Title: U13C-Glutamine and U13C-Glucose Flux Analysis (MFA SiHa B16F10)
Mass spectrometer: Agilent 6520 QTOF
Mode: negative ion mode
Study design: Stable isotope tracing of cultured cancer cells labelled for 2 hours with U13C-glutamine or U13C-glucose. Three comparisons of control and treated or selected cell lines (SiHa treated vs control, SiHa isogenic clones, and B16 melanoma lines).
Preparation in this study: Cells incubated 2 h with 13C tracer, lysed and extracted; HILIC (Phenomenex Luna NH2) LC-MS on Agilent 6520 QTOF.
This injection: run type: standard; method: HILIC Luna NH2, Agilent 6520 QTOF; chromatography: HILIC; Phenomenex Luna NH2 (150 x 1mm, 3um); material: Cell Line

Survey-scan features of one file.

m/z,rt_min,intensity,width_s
512.292,9.91,1.1e3,26
267.148,9.93,1.9e3,48
392.966,9.93,1.6e3,52
473.288,9.93,1.3e3,9
177.042,9.93,1.2e3,108
256.237,9.93,1.2e3,30
408.990,9.93,1.2e3,15
429.200,9.94,2.5e3,14
482.959,9.94,1.3e3,11
294.099,9.94,1.1e3,19
323.870,9.96,1.3e3,15
339.121,9.98,1.6e3,15
211.072,9.98,1.3e3,8
254.022,9.99,1.4e3,12
652.188,9.99,1.3e3,77
375.023,9.99,1.2e3,28
449.295,9.99,1.2e3,10
258.077,10.01,1.3e3,48
587.243,10.03,1.1e3,8
481.296,10.04,1.7e3,9
525.289,10.04,1.5e3,6
552.770,10.04,1.3e3,19
588.259,10.04,1.3e3,18
551.313,10.04,1.2e3,20
337.896,10.04,1.1e3,11
332.999,10.04,1.1e3,52
467.305,10.06,2.4e3,59
473.296,10.06,1.1e3,35
211.067,10.08,1.5e3,68
554.222,10.08,1.2e3,31
311.162,10.09,2.1e3,9
428.251,10.09,1.3e3,9
405.981,10.09,1.2e3,62
338.839,10.09,1.2e3,11
283.974,10.09,1.1e3,38
483.294,10.11,1.5e3,36
353.136,10.11,1.5e3,40
364.823,10.11,1.2e3,7
433.298,10.11,1.1e3,18
454.270,10.13,1.6e3,50
